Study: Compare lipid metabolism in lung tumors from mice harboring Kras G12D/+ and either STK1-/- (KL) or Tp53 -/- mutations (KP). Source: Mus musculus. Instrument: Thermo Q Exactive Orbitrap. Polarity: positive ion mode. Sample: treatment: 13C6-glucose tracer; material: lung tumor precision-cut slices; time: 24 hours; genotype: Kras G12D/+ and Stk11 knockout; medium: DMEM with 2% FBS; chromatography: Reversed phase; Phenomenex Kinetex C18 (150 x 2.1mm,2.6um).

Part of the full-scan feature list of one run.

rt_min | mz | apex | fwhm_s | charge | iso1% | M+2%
1.53 | 258.110 | 7.6e7 | 8 | 1 | 9 | 1
1.53 | 261.119 | 4.0e7 | 8 | 1 | 5 | 1
1.76 | 490.963 | 1.0e7 | 23 | 1 | 10 | 30
1.76 | 408.959 | 9.4e6 | 24 | 1 | 9 | -
1.77 | 433.004 | 2.5e7 | 31 | - | - | -
1.79 | 515.007 | 2.1e7 | 29 | - | - | -
1.79 | 260.928 | 7.2e6 | 21 | 1 | 5 | -
1.80 | 268.998 | 7.5e7 | 35 | 1 | 7 | -
1.80 | 597.010 | 1.0e7 | 29 | 1 | 16 | -
1.82 | 280.092 | 3.7e7 | 21 | - | - | -
1.82 | 351.001 | 1.2e7 | 34 | - | - | -
1.89 | 296.066 | 2.4e7 | 22 | 1 | 9 | 7
1.89 | 283.102 | 1.8e7 | 21 | - | - | -
1.89 | 299.076 | 1.2e7 | 23 | - | - | -
1.98 | 284.972 | 1.3e7 | 30 | 1 | 7 | 7
3.98 | 266.173 | 1.9e7 | 21 | 1 | 14 | 1
4.80 | 282.204 | 1.4e7 | 7 | 1 | 15 | 1
4.92 | 453.368 | 9.8e6 | 5 | 1 | 29 | 4
5.07 | 378.212 | 8.6e6 | 6 | 1 | 19 | 2
5.62 | 365.277 | 1.6e7 | 6 | 1 | 20 | 3
5.67 | 343.295 | 1.8e8 | 6 | 1 | 21 | 2
5.86 | 301.285 | 3.1e7 | 6 | 1 | 19 | 1
5.88 | 616.176 | 1.5e7 | 11 | 1 | 40 | 8
5.91 | 285.290 | 8.4e6 | 10 | 1 | 17 | 1
5.94 | 275.258 | 9.8e6 | 5 | 1 | 17 | 1
5.94 | 355.214 | 6.9e6 | 5 | 1 | 17 | 5
5.95 | 468.389 | 9.0e6 | 5 | 1 | 26 | 4
5.96 | 319.284 | 1.3e7 | 5 | 1 | 18 | 1
5.96 | 336.310 | 1.3e7 | 5 | 1 | 20 | 2
5.96 | 424.363 | 1.0e7 | 5 | 1 | 22 | 3
5.96 | 416.267 | 9.1e6 | 5 | 1 | 19 | 4
5.96 | 504.320 | 8.5e6 | 5 | 1 | 24 | 4
5.97 | 460.293 | 1.3e7 | 5 | 1 | 22 | 4
5.97 | 380.337 | 1.0e7 | 5 | 1 | 23 | 2
6.22 | 399.250 | 3.9e7 | 5 | 1 | 21 | 2
6.22 | 267.172 | 2.0e7 | 6 | 1 | 13 | 1
6.27 | 372.310 | 8.4e6 | 5 | 1 | 24 | 4
6.30 | 468.308 | 2.0e7 | 5 | 1 | 24 | 4
6.38 | 371.327 | 1.0e8 | 6 | 1 | 23 | 3
6.38 | 268.263 | 1.2e7 | 5 | 1 | 16 | 1
6.47 | 468.308 | 5.9e7 | 6 | 1 | 24 | 5
6.47 | 471.318 | 8.4e6 | 5 | 1 | 24 | 9
6.47 | 490.290 | 7.7e6 | 5 | 1 | 25 | 4
6.61 | 332.331 | 7.4e6 | 10 | 1 | 25 | 3
6.66 | 329.316 | 1.8e7 | 6 | 1 | 21 | 2
6.70 | 497.333 | 7.2e6 | 7 | 1 | 23 | 3
6.71 | 494.324 | 7.6e7 | 7 | 1 | 27 | 5
6.74 | 516.305 | 1.0e7 | 8 | 1 | 27 | 4
6.83 | 520.339 | 2.5e7 | 5 | 1 | 29 | 6
6.86 | 544.339 | 2.2e7 | 5 | 1 | 32 | 6
6.86 | 568.339 | 1.2e7 | 5 | 1 | 33 | 7
6.88 | 487.355 | 1.5e7 | 5 | 1 | 26 | 4
6.95 | 502.292 | 1.3e7 | 6 | 1 | 27 | 4
6.95 | 526.292 | 7.1e6 | 5 | 1 | 30 | 5
7.02 | 520.339 | 7.1e7 | 5 | 1 | 29 | 5
7.02 | 568.339 | 4.0e7 | 6 | 1 | 33 | 6
7.02 | 523.349 | 1.4e7 | 5 | 1 | 25 | 4
7.03 | 544.339 | 6.4e7 | 6 | 1 | 31 | 6
7.03 | 547.349 | 1.3e7 | 6 | 1 | 27 | 4
7.03 | 542.321 | 9.4e6 | 6 | 1 | 29 | -
7.03 | 566.321 | 8.6e6 | 6 | 1 | 30 | -
7.11 | 526.292 | 2.2e7 | 5 | 1 | 31 | 5
7.11 | 400.342 | 6.5e7 | 6 | 1 | 25 | 4
7.11 | 502.292 | 3.3e7 | 5 | 1 | 28 | 5
7.13 | 496.339 | 2.1e8 | 6 | 1 | 27 | 5
7.13 | 499.348 | 2.4e7 | 6 | 1 | 23 | 4
7.13 | 518.321 | 1.9e7 | 7 | 1 | 26 | 4
7.24 | 346.274 | 2.2e7 | 5 | 1 | 23 | 2
7.26 | 594.376 | 8.6e6 | 5 | 1 | 31 | 6
7.26 | 399.358 | 8.2e6 | 5 | 1 | 25 | 3
7.34 | 496.340 | 7.2e8 | 6 | 1 | 26 | 5
7.34 | 499.348 | 7.9e7 | 6 | 1 | 22 | 3
7.38 | 518.321 | 3.9e7 | 10 | 1 | 27 | 4
7.38 | 522.355 | 1.2e7 | 6 | 1 | 28 | 7
7.43 | 454.292 | 3.0e7 | 6 | 1 | 26 | 4
7.43 | 457.302 | 7.6e6 | 6 | 1 | 21 | 4
7.56 | 352.321 | 2.1e7 | 6 | 1 | 25 | 3
7.58 | 522.355 | 5.7e7 | 6 | 1 | 29 | 6
7.58 | 525.365 | 1.1e7 | 6 | 1 | 23 | 7
7.58 | 544.337 | 1.0e7 | 6 | 1 | 29 | 5
7.68 | 480.308 | 1.1e7 | 6 | 1 | 25 | 4
7.69 | 420.332 | 3.2e7 | 5 | 1 | 25 | 3
7.69 | 650.439 | 1.2e7 | 13 | 1 | 37 | 8
7.70 | 425.287 | 7.9e6 | 4 | 1 | 24 | 3
7.79 | 502.326 | 9.7e6 | 6 | 1 | 26 | -
7.80 | 480.345 | 4.7e7 | 5 | 1 | 27 | -
7.81 | 515.386 | 2.8e7 | 6 | 1 | 28 | 4
7.82 | 482.359 | 4.6e7 | 6 | 1 | 25 | 4
7.82 | 504.342 | 9.4e6 | 6 | 1 | 26 | 4
7.91 | 473.339 | 9.0e6 | 5 | 1 | 24 | 3
7.92 | 438.298 | 6.2e7 | 6 | 1 | 24 | 2
7.92 | 440.312 | 9.3e6 | 6 | 1 | 25 | 3
8.09 | 524.371 | 2.4e7 | 5 | 1 | 29 | 6
8.11 | 637.305 | 1.0e8 | 6 | 1 | 36 | 8
8.12 | 654.331 | 7.9e7 | 6 | 1 | 38 | 8
8.12 | 659.286 | 9.7e6 | 6 | 1 | 37 | 7
8.31 | 524.371 | 1.6e8 | 5 | 1 | 29 | 7
8.31 | 527.379 | 2.4e7 | 5 | 1 | 25 | 8
8.32 | 546.352 | 3.1e7 | 6 | 1 | 29 | 6
8.42 | 518.369 | 1.2e7 | 6 | 1 | 29 | 5
8.80 | 543.418 | 1.2e7 | 6 | 1 | 31 | 5
8.97 | 771.646 | 2.0e7 | 5 | 1 | 49 | 14
8.97 | 793.627 | 7.3e6 | 5 | 1 | 50 | 14
9.14 | 655.585 | 7.6e6 | 5 | 1 | 43 | 10
9.23 | 793.626 | 1.7e7 | 4 | 1 | 49 | 13
9.24 | 771.644 | 4.4e7 | 5 | 1 | 50 | 14
10.29 | 675.675 | 2.3e8 | 5 | 1 | 49 | 12
10.29 | 697.656 | 8.8e6 | 4 | 1 | 50 | 12
10.34 | 884.542 | 1.4e7 | 6 | 1 | 57 | -
10.34 | 849.505 | 1.3e7 | 5 | 1 | 54 | 15
10.37 | 772.547 | 7.1e6 | 6 | 1 | 43 | -
10.38 | 585.239 | 1.3e7 | 5 | 1 | 23 | 4
10.39 | 801.505 | 8.8e6 | 5 | 1 | 49 | 14
10.47 | 573.487 | 1.8e7 | 6 | 1 | 41 | 9
10.47 | 762.527 | 9.5e6 | 6 | 1 | 44 | 11
10.56 | 523.471 | 2.3e7 | 5 | 1 | 37 | 8
10.56 | 526.481 | 6.8e6 | 5 | 1 | 35 | 14
10.58 | 597.487 | 8.1e6 | 5 | 1 | 46 | -
10.60 | 777.505 | 7.4e6 | 5 | 1 | 44 | 9
10.64 | 771.516 | 1.0e7 | 5 | 1 | 50 | 10
10.64 | 700.490 | 9.3e6 | 6 | 1 | 40 | 10
10.65 | 788.542 | 2.1e7 | 5 | 1 | 47 | 10
10.70 | 549.487 | 1.2e8 | 6 | 1 | 40 | 9
10.70 | 721.500 | 2.4e7 | 6 | 1 | 42 | 10
10.70 | 552.497 | 2.0e7 | 6 | 1 | 35 | 8
10.71 | 738.526 | 3.8e7 | 6 | 1 | 41 | 11
10.72 | 623.502 | 1.0e8 | 10 | 1 | 47 | 10
10.72 | 900.558 | 9.0e7 | 5 | 1 | 52 | 17
10.72 | 883.532 | 5.2e7 | 6 | 1 | 54 | 15
10.72 | 626.512 | 1.6e7 | 9 | 1 | 34 | 8
10.72 | 903.568 | 1.4e7 | 6 | 1 | 41 | 12
10.72 | 923.779 | 1.2e7 | 39 | 1 | 48 | -
10.72 | 803.521 | 7.7e6 | 5 | 1 | 45 | 12
10.73 | 886.541 | 8.1e6 | 5 | 1 | 44 | 11
10.76 | 852.558 | 2.4e7 | 5 | 1 | 47 | 14
10.77 | 876.558 | 5.9e7 | 5 | 1 | 50 | 15
10.77 | 859.532 | 4.6e7 | 5 | 1 | 50 | 14
10.77 | 602.512 | 2.7e7 | 9 | 1 | 39 | 8
10.77 | 835.532 | 2.3e7 | 5 | 1 | 52 | 14
10.77 | 879.568 | 1.7e7 | 5 | 1 | 40 | 12
10.77 | 862.542 | 1.3e7 | 5 | 1 | 43 | 14
10.77 | 601.509 | 9.9e6 | 10 | - | - | -
10.77 | 705.516 | 8.8e6 | 6 | 1 | 39 | 18
10.78 | 875.788 | 8.9e6 | 47 | - | - | -
10.80 | 722.532 | 9.0e6 | 5 | 1 | 35 | 11
10.82 | 812.542 | 8.2e7 | 5 | 1 | 48 | 12
10.82 | 795.516 | 3.3e7 | 5 | 1 | 49 | 14
10.82 | 702.505 | 1.4e7 | 7 | 1 | 41 | 11
10.82 | 818.562 | 9.3e6 | 6 | 1 | 45 | 13
10.83 | 717.553 | 1.8e7 | 6 | 1 | 47 | 9
10.83 | 1542.024 | 7.2e6 | 5 | 1 | 96 | 50
10.85 | 770.562 | 1.7e7 | 6 | 1 | 33 | 13
10.85 | 753.536 | 1.0e7 | 6 | 1 | 36 | 9
10.86 | 575.503 | 3.6e8 | 6 | 1 | 42 | 9
10.86 | 764.542 | 1.6e8 | 6 | 1 | 45 | 11
10.86 | 599.502 | 1.1e8 | 11 | 1 | 42 | -
10.86 | 747.516 | 9.5e7 | 6 | 1 | 45 | 11
10.86 | 788.542 | 6.1e7 | 6 | 1 | 48 | 12
10.86 | 578.512 | 4.1e7 | 6 | 1 | 35 | 8
10.86 | 771.516 | 3.2e7 | 6 | 1 | 46 | 12
10.86 | 1494.025 | 1.6e7 | 4 | 1 | 86 | 37
10.86 | 1518.025 | 9.4e6 | 4 | 1 | 86 | 45
10.87 | 794.562 | 9.6e6 | 6 | 1 | 34 | 12
10.88 | 902.574 | 2.4e7 | 7 | 1 | 55 | 16
10.88 | 885.548 | 1.7e7 | 7 | 1 | 53 | 17
10.88 | 608.464 | 1.4e7 | 5 | 1 | 35 | 9
10.88 | 905.584 | 7.1e6 | 7 | 1 | 38 | 17
10.92 | 1227.756 | 1.3e7 | 6 | 1 | 72 | 26
10.93 | 847.747 | 1.9e7 | 41 | 1 | 54 | 18
10.93 | 874.785 | 1.5e7 | 56 | - | - | -
10.93 | 894.753 | 1.0e7 | 51 | 1 | 64 | -
10.94 | 726.506 | 2.1e7 | 5 | 1 | 44 | 6
10.95 | 675.543 | 5.4e7 | 5 | 1 | 39 | 9
10.95 | 844.737 | 1.3e7 | 40 | 1 | 56 | -
10.95 | 568.534 | 7.1e6 | 5 | 1 | 44 | 7
10.96 | 628.528 | 9.4e6 | 12 | 1 | 41 | 15
10.97 | 601.518 | 6.6e7 | 6 | 1 | 43 | 9
10.97 | 625.518 | 5.3e7 | 11 | 1 | 45 | 11
10.97 | 814.558 | 3.6e7 | 5 | 1 | 49 | 13
10.97 | 797.531 | 1.7e7 | 5 | 1 | 48 | 13
10.97 | 604.528 | 7.6e6 | 6 | 1 | 37 | 18
10.98 | 790.558 | 3.6e7 | 5 | 1 | 46 | 11
10.98 | 773.531 | 1.7e7 | 5 | 1 | 49 | 13
11.01 | 678.506 | 3.8e8 | 6 | 1 | 40 | 12
11.01 | 780.537 | 3.2e7 | 7 | 1 | 46 | 11
11.01 | 609.523 | 2.3e7 | 5 | 1 | 46 | 10
11.01 | 690.545 | 2.3e7 | 6 | - | - | -
11.01 | 695.562 | 1.6e7 | 6 | 1 | 49 | 66
11.02 | 681.515 | 8.8e7 | 6 | 1 | 44 | 18
11.02 | 691.549 | 3.2e7 | 6 | 1 | 53 | 84
11.02 | 869.552 | 2.9e7 | 5 | 1 | 50 | 14
11.02 | 689.542 | 2.9e7 | 6 | - | - | -
11.02 | 688.539 | 2.2e7 | 6 | - | - | -
11.02 | 687.535 | 2.1e7 | 6 | - | - | -
11.02 | 686.532 | 1.7e7 | 6 | - | - | -
11.02 | 685.529 | 1.6e7 | 6 | - | - | -
11.02 | 684.525 | 1.3e7 | 6 | - | - | -
11.02 | 701.582 | 1.3e7 | 5 | 1 | 55 | 97
11.02 | 699.576 | 1.2e7 | 6 | 1 | 65 | -
11.02 | 752.521 | 1.0e7 | 6 | 1 | 41 | 9
11.02 | 705.596 | 9.4e6 | 6 | 1 | 25 | 41
11.02 | 698.572 | 8.1e6 | 5 | - | - | -
11.05 | 845.552 | 2.9e7 | 5 | 1 | 42 | 11
11.05 | 585.523 | 2.3e7 | 5 | 1 | 38 | 8
11.06 | 613.270 | 3.1e7 | 5 | 1 | 26 | 4
11.08 | 723.516 | 1.6e7 | 5 | 1 | 42 | 11
11.08 | 897.763 | 1.1e7 | 51 | - | - | -
11.08 | 551.503 | 1.1e8 | 5 | 1 | 39 | 9
11.08 | 554.512 | 3.6e7 | 5 | 1 | 32 | 8
11.08 | 740.542 | 2.7e7 | 5 | 1 | 41 | 10
11.08 | 746.562 | 8.7e6 | 5 | 1 | 38 | 10
11.10 | 837.547 | 1.0e7 | 5 | 1 | 50 | 16
11.10 | 854.574 | 9.9e6 | 5 | 1 | 48 | 13
11.11 | 701.558 | 3.4e8 | 6 | 1 | 43 | 10
11.11 | 710.614 | 6.4e7 | 5 | 1 | 43 | 9
11.14 | 871.568 | 1.2e7 | 5 | 1 | 52 | 15
11.14 | 611.539 | 1.0e7 | 5 | 1 | 46 | 9
11.17 | 580.528 | 5.6e7 | 6 | 1 | 34 | 13
11.17 | 772.578 | 1.8e7 | 5 | 1 | 40 | 17
11.17 | 755.553 | 7.9e6 | 5 | 1 | 43 | 15
11.18 | 704.521 | 4.8e8 | 7 | 1 | 43 | 11
11.18 | 577.518 | 3.7e8 | 5 | 1 | 42 | 9
11.18 | 707.531 | 6.9e7 | 7 | 1 | 37 | 13
11.18 | 1453.046 | 1.4e7 | 5 | 1 | 86 | 43
11.18 | 717.564 | 1.2e7 | 7 | 1 | 58 | -
11.18 | 715.557 | 1.0e7 | 7 | - | - | -
11.18 | 716.561 | 9.2e6 | 7 | - | - | -
11.18 | 714.554 | 8.2e6 | 7 | - | - | -
11.18 | 713.551 | 7.9e6 | 8 | - | - | -
11.19 | 766.558 | 1.4e8 | 5 | 1 | 46 | 12
11.19 | 749.531 | 7.6e7 | 5 | 1 | 46 | 11
11.19 | 1498.057 | 1.3e7 | 4 | 1 | 88 | 40
11.22 | 972.782 | 7.7e6 | 31 | 1 | 43 | 21
11.23 | 651.534 | 3.6e7 | 8 | 1 | 44 | 11
11.23 | 928.589 | 3.3e7 | 5 | 1 | 53 | 18
11.23 | 911.563 | 1.7e7 | 5 | 1 | 59 | 16
11.23 | 806.553 | 1.4e7 | 14 | - | - | -
11.23 | 968.769 | 8.2e6 | 39 | - | - | -
11.25 | 971.779 | 1.1e7 | 46 | - | - | -
11.25 | 732.534 | 7.2e6 | 3 | 1 | 17 | 9
11.26 | 689.558 | 8.0e7 | 5 | 1 | 39 | 9
11.26 | 890.573 | 2.4e7 | 5 | 1 | 41 | 19
11.27 | 728.521 | 3.4e8 | 5 | 1 | 44 | -
11.27 | 627.534 | 2.0e8 | 6 | 1 | 47 | 13
11.27 | 887.563 | 9.0e7 | 6 | 1 | 54 | 17
11.27 | 630.544 | 4.8e7 | 6 | 1 | 39 | 15
11.27 | 880.590 | 1.6e7 | 6 | 1 | 53 | 17
11.28 | 904.590 | 1.2e8 | 6 | 1 | 54 | 18
11.28 | 719.569 | 9.9e7 | 5 | 1 | 41 | 11
11.28 | 907.599 | 3.1e7 | 6 | 1 | 45 | 17
11.28 | 863.563 | 1.4e7 | 6 | 1 | 49 | 17
11.30 | 781.547 | 2.5e7 | 5 | 1 | 44 | 15
11.31 | 778.537 | 1.2e8 | 5 | 1 | 47 | -
11.31 | 692.522 | 6.0e7 | 5 | 1 | 39 | 10
11.31 | 695.531 | 1.2e7 | 5 | 1 | 31 | 15
11.32 | 762.527 | 1.1e7 | 12 | - | - | -
11.33 | 862.624 | 1.4e7 | 5 | 1 | 50 | 15
11.33 | 840.574 | 1.1e7 | 5 | 1 | 46 | 15
11.36 | 754.537 | 1.6e8 | 6 | 1 | 46 | 13
11.36 | 836.542 | 7.2e7 | 11 | 1 | 50 | -
11.36 | 757.547 | 4.9e7 | 5 | 1 | 43 | 13
11.36 | 531.407 | 2.6e7 | 5 | 1 | 33 | 6
11.36 | 816.574 | 2.0e7 | 5 | 1 | 52 | 17
11.36 | 799.547 | 1.1e7 | 4 | 1 | 41 | 14
11.36 | 745.587 | 1.1e7 | 7 | 1 | 35 | -
11.36 | 730.537 | 6.3e8 | 10 | 1 | 44 | 11
11.36 | 733.547 | 1.2e8 | 6 | 1 | 41 | 12
11.36 | 603.534 | 6.7e7 | 11 | 1 | 43 | 11
11.36 | 792.574 | 3.2e7 | 6 | 1 | 46 | 13
11.36 | 775.547 | 1.5e7 | 6 | 1 | 52 | 15
11.36 | 606.544 | 1.5e7 | 10 | 1 | 39 | 15
11.36 | 741.574 | 1.2e7 | 6 | 1 | 58 | 106
11.36 | 716.522 | 9.7e6 | 6 | 1 | 40 | -
11.36 | 653.550 | 9.0e6 | 9 | 1 | 47 | 12
11.36 | 739.567 | 8.5e6 | 5 | 1 | 64 | -
11.37 | 930.606 | 8.0e6 | 5 | - | - | -
11.39 | 750.563 | 7.4e6 | 6 | 1 | 50 | 13
11.40 | 664.527 | 1.6e7 | 5 | 1 | 41 | 11
11.41 | 812.542 | 8.6e7 | 10 | 1 | 49 | -
11.41 | 788.542 | 3.3e7 | 10 | 1 | 45 | 13
11.41 | 688.490 | 8.4e6 | 7 | 1 | 45 | 12
11.44 | 804.553 | 1.1e8 | 6 | 1 | 51 | 14
11.44 | 807.563 | 2.1e7 | 5 | - | - | -
11.44 | 924.801 | 1.3e7 | 20 | 1 | 69 | 24
11.44 | 814.549 | 1.1e7 | 10 | 1 | 52 | 18
11.44 | 596.565 | 1.0e7 | 5 | 1 | 44 | 9
11.45 | 900.800 | 3.2e7 | 19 | 1 | 64 | 21
11.45 | 808.567 | 1.9e7 | 6 | - | - | -
11.45 | 896.769 | 7.1e6 | 8 | - | - | -
11.46 | 718.537 | 7.4e7 | 6 | 1 | 41 | 11
11.46 | 629.550 | 1.5e7 | 5 | 1 | 42 | 13
11.46 | 721.547 | 8.6e6 | 6 | 1 | 33 | -
11.46 | 906.606 | 8.3e6 | 5 | - | - | -
11.47 | 783.562 | 4.3e7 | 5 | 1 | 45 | 12
11.48 | 723.568 | 3.3e7 | 5 | 1 | 45 | 10
11.49 | 756.553 | 2.6e8 | 5 | 1 | 48 | 13
11.49 | 759.562 | 6.4e7 | 5 | 1 | 40 | 10
11.49 | 762.505 | 1.3e7 | 5 | 1 | 50 | 14
11.49 | 878.568 | 2.7e7 | 4 | 1 | 55 | 15
11.52 | 1459.120 | 2.0e7 | 3 | 1 | 90 | 46
11.52 | 738.505 | 1.7e7 | 5 | 1 | 51 | 12
11.52 | 725.555 | 1.7e7 | 4 | 1 | 41 | 11
11.52 | 1433.104 | 7.1e6 | 4 | 1 | 95 | 41
11.53 | 703.574 | 2.1e9 | 5 | 1 | 44 | 11
11.53 | 1406.141 | 7.6e7 | 3 | 1 | 85 | 41
11.54 | 854.568 | 3.1e7 | 4 | 1 | 52 | 16
11.54 | 714.505 | 9.6e6 | 5 | 1 | 44 | 14
11.54 | 857.578 | 7.9e6 | 4 | 1 | 53 | 15
11.55 | 838.554 | 1.1e7 | 24 | 1 | 49 | -
11.55 | 1483.120 | 8.4e6 | 5 | 1 | 81 | -
11.56 | 1409.105 | 5.5e7 | 4 | 1 | 94 | 43
11.57 | 780.552 | 1.5e8 | 7 | 1 | 50 | -
11.57 | 1487.086 | 2.0e7 | 6 | - | - | -
11.57 | 1463.086 | 9.9e6 | 8 | - | - | -
11.58 | 737.641 | 9.7e6 | 7 | - | - | -
11.59 | 710.550 | 1.1e8 | 7 | 1 | 36 | 28
11.59 | 830.568 | 3.7e7 | 8 | 1 | 51 | 14
11.59 | 722.590 | 3.0e7 | 6 | - | - | -
11.59 | 725.600 | 2.4e7 | 7 | 1 | 71 | 88
11.59 | 724.597 | 1.9e7 | 7 | - | - | -
11.59 | 732.624 | 1.7e7 | 6 | - | - | -
11.60 | 1412.068 | 2.0e8 | 5 | 1 | 81 | 39
11.60 | 719.580 | 7.5e7 | 6 | 1 | 68 | 90
11.60 | 733.627 | 3.2e7 | 7 | 1 | 40 | 62
11.60 | 1486.083 | 2.0e7 | 6 | - | - | -
11.60 | 1435.145 | 7.8e6 | 6 | 1 | 99 | 105
11.61 | 706.538 | 2.3e9 | 7 | 1 | 43 | 11
11.61 | 718.576 | 6.4e7 | 7 | - | - | -
11.61 | 717.573 | 6.0e7 | 7 | - | - | -
11.61 | 716.570 | 5.3e7 | 7 | - | - | -
11.61 | 729.614 | 3.0e7 | 6 | 1 | 68 | 108
11.61 | 833.578 | 9.7e6 | 7 | 1 | 55 | 18
11.62 | 709.546 | 2.8e8 | 7 | - | - | -
11.62 | 715.566 | 4.7e7 | 7 | - | - | -
11.62 | 723.593 | 4.7e7 | 6 | - | - | -
11.62 | 714.563 | 4.1e7 | 7 | - | - | -
11.62 | 713.560 | 3.1e7 | 7 | - | - | -
11.62 | 728.610 | 1.9e7 | 7 | - | - | -
11.62 | 728.519 | 1.4e7 | 8 | 1 | 44 | -
11.65 | 738.505 | 1.8e7 | 5 | 1 | 41 | -
11.65 | 788.521 | 1.2e7 | 5 | 1 | 52 | 13
11.65 | 1462.083 | 1.1e7 | 8 | - | - | -
11.65 | 768.553 | 9.9e6 | 6 | 1 | 50 | -
11.65 | 1512.098 | 8.0e6 | 5 | 1 | 87 | -
11.66 | 806.568 | 6.6e7 | 5 | 1 | 47 | -
11.66 | 641.302 | 2.9e7 | 4 | 1 | 29 | 5
11.66 | 605.550 | 2.7e7 | 4 | 1 | 44 | 10
11.66 | 744.552 | 2.5e7 | 5 | 1 | 43 | 11
11.66 | 809.578 | 2.4e7 | 5 | 1 | 44 | 13
11.66 | 1488.094 | 1.2e7 | 9 | 1 | 92 | 44
11.66 | 794.589 | 1.1e7 | 4 | 1 | 40 | 12
11.66 | 814.559 | 8.8e6 | 6 | 1 | 51 | 16
11.66 | 764.557 | 8.3e6 | 4 | 1 | 53 | 10
11.67 | 782.568 | 1.4e8 | 4 | 1 | 48 | 12
11.67 | 785.578 | 3.4e7 | 4 | 1 | 37 | 9
11.67 | 738.645 | 1.7e7 | 4 | 1 | 57 | 14
11.67 | 764.521 | 1.3e7 | 5 | 1 | 45 | 11
11.68 | 729.590 | 1.8e7 | 4 | 1 | 49 | 10
11.68 | 696.496 | 8.8e6 | 4 | 1 | 33 | -
11.69 | 1438.084 | 4.9e7 | 5 | 1 | 86 | 41
11.69 | 740.557 | 1.4e7 | 4 | 1 | 57 | 12
11.69 | 525.536 | 1.0e7 | 4 | 1 | 31 | 10
11.69 | 1514.113 | 8.3e6 | 4 | 1 | 105 | 58
11.70 | 739.575 | 7.6e6 | 8 | - | - | -
11.71 | 743.588 | 2.0e7 | 8 | - | - | -
11.72 | 745.595 | 3.0e7 | 8 | 1 | 74 | -
11.72 | 749.609 | 2.5e7 | 8 | 1 | 35 | 46
11.72 | 748.605 | 1.8e7 | 8 | - | - | -
11.72 | 742.585 | 1.5e7 | 8 | - | - | -
11.72 | 741.582 | 1.2e7 | 8 | - | - | -
11.72 | 738.571 | 8.5e6 | 8 | - | - | -
11.73 | 1470.118 | 1.0e7 | 6 | - | - | -
11.76 | 1464.099 | 4.5e8 | 6 | 1 | 87 | 42
11.76 | 747.602 | 3.1e7 | 8 | - | - | -
11.76 | 1437.136 | 1.4e7 | 4 | 1 | 85 | 34
11.76 | 740.578 | 9.0e6 | 8 | - | - | -
11.77 | 732.553 | 4.0e9 | 8 | 1 | 45 | 12
11.77 | 705.590 | 1.8e8 | 5 | 1 | 44 | 11
11.77 | 744.592 | 2.3e7 | 8 | - | - | -
11.77 | 754.534 | 2.1e7 | 8 | 1 | 43 | -
11.78 | 693.516 | 7.2e6 | 5 | 1 | 28 | -
11.79 | 690.506 | 3.4e7 | 6 | 1 | 39 | 10
11.79 | 790.558 | 2.3e7 | 11 | 1 | 49 | -
11.79 | 900.801 | 2.2e7 | 6 | 1 | 69 | 25
11.79 | 820.737 | 1.3e7 | 5 | 1 | 53 | 20
11.80 | 823.747 | 2.3e7 | 5 | 1 | 40 | 14
11.80 | 924.801 | 9.7e6 | 6 | 1 | 68 | 21
11.81 | 766.573 | 9.1e6 | 5 | 1 | 49 | 16
11.82 | 1538.115 | 1.2e8 | 4 | 1 | 100 | -
11.82 | 717.590 | 7.7e6 | 4 | 1 | 41 | 11
11.82 | 818.608 | 7.4e6 | 4 | - | - | -
11.83 | 806.568 | 1.7e9 | 4 | 1 | 52 | 15
11.83 | 809.578 | 2.7e8 | 4 | 1 | 42 | 11
11.83 | 1612.130 | 6.2e7 | 3 | 1 | 105 | 56
11.83 | 821.618 | 1.3e7 | 4 | 1 | 66 | 81
11.83 | 828.550 | 1.2e7 | 4 | 1 | 44 | 12
11.83 | 819.611 | 1.2e7 | 4 | 1 | 72 | -
11.83 | 817.605 | 8.5e6 | 4 | - | - | -
11.84 | 764.557 | 8.1e6 | 6 | 1 | 56 | -
11.84 | 840.573 | 6.9e6 | 6 | 1 | 47 | -
